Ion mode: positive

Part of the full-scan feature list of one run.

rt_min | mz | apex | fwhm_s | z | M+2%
9.00 | 165.989 | 5.6e0 | 12 | - | -
9.01 | 321.040 | 1.3e1 | 5 | - | -
9.01 | 144.968 | 1.1e1 | 14 | - | -
9.03 | 471.256 | 2.1e1 | 13 | - | -
9.03 | 222.556 | 1.0e1 | 13 | - | -
9.05 | 369.171 | 2.9e1 | 8 | 1 | -
9.05 | 111.970 | 7.1e0 | 18 | - | -
9.06 | 101.072 | 1.0e1 | 8 | - | -
9.06 | 149.028 | 8.1e0 | 8 | - | -
9.08 | 172.979 | 2.1e1 | 11 | - | -
9.08 | 492.112 | 1.9e1 | 9 | - | -
9.08 | 295.080 | 1.1e1 | 8 | - | -
9.08 | 119.050 | 9.1e0 | 13 | - | -
9.10 | 147.069 | 1.4e1 | 9 | - | -
9.10 | 156.994 | 1.0e1 | 9 | - | -
9.10 | 250.868 | 8.1e0 | 15 | - | -
9.11 | 202.990 | 2.5e1 | 10 | - | -
9.11 | 415.142 | 2.5e1 | 15 | - | -
9.11 | 182.971 | 2.4e1 | 10 | - | -
9.11 | 355.122 | 2.1e1 | 12 | - | -
9.11 | 223.055 | 1.7e1 | 7 | - | -
9.11 | 102.093 | 1.4e1 | 17 | - | -
9.11 | 513.065 | 1.3e1 | 15 | - | -
9.11 | 251.024 | 1.3e1 | 9 | - | -
9.11 | 149.941 | 1.0e1 | 7 | - | -
9.11 | 632.024 | 7.1e0 | 9 | - | -
9.11 | 593.030 | 5.1e0 | 16 | - | -
9.13 | 515.067 | 2.1e1 | 8 | - | -
9.13 | 487.108 | 2.0e1 | 13 | - | -
9.13 | 493.111 | 1.7e1 | 13 | - | -
9.13 | 183.971 | 5.1e0 | 8 | - | -
9.15 | 433.244 | 1.7e1 | 10 | - | -
9.15 | 102.509 | 1.5e1 | 32 | - | -
9.15 | 509.074 | 1.4e1 | 9 | - | -
9.15 | 543.032 | 1.0e1 | 7 | - | -
9.15 | 356.118 | 1.0e1 | 9 | - | -
9.15 | 183.925 | 5.1e0 | 7 | - | -
9.15 | 127.970 | 4.1e0 | 8 | - | -
9.17 | 425.148 | 1.9e1 | 10 | - | -
9.17 | 178.992 | 1.9e1 | 13 | - | -
9.17 | 288.290 | 1.7e1 | 7 | - | -
9.17 | 267.906 | 1.4e1 | 9 | - | -
9.17 | 121.961 | 8.1e0 | 8 | - | -
9.17 | 293.036 | 8.1e0 | 8 | - | -
9.18 | 204.978 | 1.1e1 | 9 | - | -
9.18 | 223.989 | 8.1e0 | 10 | - | -
9.18 | 266.889 | 6.8e0 | 9 | - | -
9.20 | 111.523 | 2.7e1 | 9 | - | -
9.20 | 108.518 | 1.2e1 | 32 | - | -
9.20 | 109.515 | 5.1e0 | 8 | - | -
9.22 | 181.929 | 1.9e1 | 10 | - | -
9.22 | 158.005 | 1.2e1 | 20 | - | -
9.23 | 109.973 | 1.2e1 | 11 | - | -
9.25 | 243.890 | 1.9e1 | 16 | - | -
9.25 | 263.877 | 4.1e0 | 7 | - | -
9.28 | 102.129 | 4.1e0 | 7 | - | -
9.30 | 154.972 | 2.5e1 | 7 | - | -
9.30 | 142.996 | 2.1e1 | 8 | - | -
9.30 | 241.885 | 1.4e1 | 12 | - | -
9.30 | 391.292 | 1.4e1 | 12 | - | -
9.30 | 186.928 | 1.3e1 | 9 | - | -
9.30 | 113.016 | 6.1e0 | 13 | - | -
9.32 | 223.993 | 9.1e0 | 6 | - | -
9.32 | 100.054 | 7.1e0 | 8 | - | -
9.32 | 103.967 | 7.1e0 | 18 | - | -
9.32 | 202.425 | 4.1e0 | 9 | - | -
9.34 | 155.006 | 6.0e0 | 8 | - | -
9.35 | 187.929 | 2.9e1 | 56 | - | -
9.35 | 101.072 | 1.6e1 | 6 | - | -
9.35 | 121.070 | 9.1e0 | 6 | - | -
9.37 | 259.858 | 9.1e0 | 10 | - | -
9.37 | 146.960 | 7.1e0 | 8 | - | -
9.37 | 149.027 | 6.6e0 | 7 | - | -
9.37 | 112.520 | 6.1e0 | 7 | - | -
9.39 | 260.898 | 7.1e0 | 7 | - | -
9.39 | 221.082 | 4.1e0 | 11 | - | -
9.40 | 154.969 | 2.3e1 | 7 | - | -
9.42 | 243.889 | 2.6e1 | 38 | - | -
9.42 | 182.966 | 2.6e1 | 18 | - | -
9.42 | 128.957 | 1.4e1 | 7 | - | -
9.42 | 109.514 | 5.8e0 | 14 | - | -
9.44 | 135.976 | 2.5e1 | 7 | - | -
9.44 | 184.930 | 1.9e1 | 7 | - | -
9.44 | 189.932 | 1.6e1 | 10 | - | -
9.44 | 130.969 | 1.3e1 | 21 | - | -
9.44 | 124.963 | 1.2e1 | 35 | - | -
9.45 | 353.135 | 1.1e1 | 6 | - | -
9.47 | 186.988 | 2.4e1 | 11 | - | -
9.47 | 100.960 | 1.8e1 | 15 | - | -
9.47 | 144.968 | 9.1e0 | 11 | - | -
9.49 | 112.962 | 1.9e1 | 18 | - | -
9.49 | 236.941 | 6.1e0 | 14 | - | -
9.51 | 114.971 | 1.8e1 | 13 | - | -
9.51 | 263.900 | 8.1e0 | 6 | - | -
9.52 | 267.908 | 1.7e1 | 6 | - | -
9.52 | 184.926 | 1.5e1 | 7 | - | -
9.52 | 262.906 | 5.1e0 | 7 | - | -
9.54 | 100.964 | 1.9e1 | 10 | - | -
9.54 | 111.522 | 1.1e1 | 10 | - | -
9.54 | 257.853 | 6.1e0 | 4 | - | -
9.56 | 108.519 | 1.2e1 | 5 | - | -
9.56 | 223.989 | 8.1e0 | 13 | - | -
9.57 | 281.058 | 1.2e1 | 3 | - | -
9.57 | 201.981 | 8.1e0 | 10 | - | -
9.57 | 628.616 | 3.0e0 | 7 | - | -
9.59 | 119.965 | 1.4e1 | 12 | - | -
9.61 | 102.507 | 1.5e1 | 12 | - | -
9.61 | 159.971 | 1.2e1 | 6 | - | -
9.61 | 128.036 | 8.1e0 | 14 | - | -
9.61 | 285.856 | 4.1e0 | 8 | - | -
9.61 | 219.177 | 4.1e0 | 8 | - | -
9.62 | 125.967 | 3.2e1 | 85 | - | -
9.62 | 293.891 | 1.1e1 | 10 | - | -
9.62 | 188.975 | 6.1e0 | 7 | - | -
9.62 | 102.095 | 4.1e0 | 10 | - | -
9.62 | 105.073 | 4.1e0 | 9 | - | -
9.64 | 153.964 | 1.4e1 | 20 | - | -
9.64 | 156.967 | 5.5e0 | 15 | - | -
9.66 | 154.973 | 2.4e1 | 23 | - | -
9.66 | 108.965 | 1.9e1 | 10 | - | -
9.66 | 391.288 | 1.2e1 | 8 | - | -
9.66 | 265.876 | 9.1e0 | 9 | - | -
9.66 | 223.996 | 9.1e0 | 7 | - | -
9.66 | 146.957 | 6.1e0 | 10 | - | -
9.68 | 165.984 | 5.5e0 | 8 | - | -
9.69 | 103.965 | 7.1e0 | 8 | - | -
9.71 | 128.956 | 1.4e1 | 9 | - | -
9.71 | 108.518 | 1.2e1 | 13 | - | -
9.71 | 179.994 | 5.1e0 | 7 | - | -
9.73 | 102.010 | 5.1e0 | 10 | - | -
9.74 | 182.969 | 2.3e1 | 8 | - | -
9.74 | 142.997 | 2.1e1 | 19 | - | -
9.76 | 119.961 | 1.9e1 | 9 | - | -
9.76 | 111.524 | 9.1e0 | 6 | - | -
9.76 | 185.985 | 6.7e0 | 10 | - | -
9.76 | 135.119 | 6.1e0 | 12 | - | -
9.78 | 133.934 | 8.1e0 | 16 | - | -
9.79 | 154.970 | 3.0e1 | 30 | - | -
9.79 | 184.930 | 2.0e1 | 19 | - | -
9.81 | 183.931 | 1.4e1 | 11 | - | -
9.83 | 142.993 | 2.4e1 | 9 | - | -
9.83 | 128.950 | 1.3e1 | 5 | - | -
9.85 | 178.993 | 1.9e1 | 23 | - | -
9.85 | 153.965 | 1.5e1 | 8 | - | -
9.85 | 313.908 | 1.1e1 | 14 | - | -
9.85 | 191.178 | 8.1e0 | 8 | - | -
9.86 | 182.969 | 2.3e1 | 14 | - | -
9.86 | 124.966 | 8.1e0 | 7 | - | -
9.90 | 101.074 | 1.1e1 | 5 | - | -
9.91 | 159.968 | 7.7e0 | 6 | - | -
9.91 | 244.891 | 6.1e0 | 12 | - | -
9.93 | 306.896 | 1.6e1 | 22 | - | -
9.93 | 129.131 | 1.1e1 | 8 | - | -
9.95 | 297.091 | 1.8e1 | 24 | - | -
9.95 | 128.957 | 1.4e1 | 11 | - | -
9.95 | 126.969 | 9.2e0 | 27 | - | -
9.95 | 387.198 | 8.1e0 | 16 | - | -
9.95 | 116.971 | 7.1e0 | 5 | - | -
9.96 | 108.967 | 1.5e1 | 7 | - | -
9.98 | 209.194 | 1.5e1 | 6 | - | -
9.98 | 387.190 | 9.1e0 | 7 | - | -
9.98 | 165.985 | 5.1e0 | 9 | - | -
10.00 | 118.965 | 9.1e0 | 15 | - | -
10.02 | 109.973 | 1.4e1 | 39 | - | -
10.02 | 391.305 | 1.2e1 | 7 | - | -
10.03 | 102.961 | 1.0e1 | 7 | - | -
10.05 | 111.119 | 1.2e1 | 10 | - | -
10.05 | 130.967 | 9.1e0 | 19 | - | -
10.05 | 260.889 | 5.7e0 | 7 | - | -
10.07 | 153.957 | 1.1e1 | 17 | - | -
10.08 | 243.892 | 2.7e1 | 8 | - | -
10.08 | 108.517 | 9.1e0 | 19 | - | -
10.08 | 102.093 | 7.1e0 | 13 | - | -
10.10 | 182.965 | 2.2e1 | 12 | - | -
10.10 | 119.962 | 1.4e1 | 10 | - | -
10.10 | 108.964 | 1.4e1 | 9 | - | -
10.10 | 153.130 | 1.3e1 | 28 | - | -
10.10 | 116.970 | 1.1e1 | 8 | - | -
10.12 | 245.892 | 1.1e1 | 7 | - | -
10.13 | 332.288 | 1.7e1 | 11 | - | -
10.13 | 209.196 | 1.7e1 | 9 | - | -
10.13 | 181.927 | 1.3e1 | 8 | - | -
10.13 | 257.859 | 5.8e0 | 6 | - | -
10.15 | 111.523 | 1.5e1 | 6 | - | -
10.15 | 135.977 | 1.5e1 | 15 | - | -
10.15 | 337.249 | 1.1e1 | 18 | - | -
10.15 | 159.970 | 1.0e1 | 8 | - | -
10.15 | 162.994 | 8.1e0 | 7 | - | -
10.17 | 346.299 | 2.6e1 | 15 | - | -
10.17 | 181.931 | 1.8e1 | 31 | - | -
10.17 | 141.991 | 1.3e1 | 11 | - | -
10.19 | 111.121 | 9.8e0 | 10 | - | -
10.19 | 367.151 | 7.1e0 | 6 | - | -
10.20 | 103.967 | 8.1e0 | 9 | - | -
10.22 | 108.967 | 1.1e1 | 7 | - | -
10.22 | 109.516 | 1.0e1 | 7 | - | -
10.22 | 337.237 | 9.1e0 | 6 | - | -
10.22 | 149.029 | 6.6e0 | 7 | - | -
10.24 | 153.131 | 1.5e1 | 7 | - | -
10.24 | 124.964 | 1.4e1 | 17 | - | -
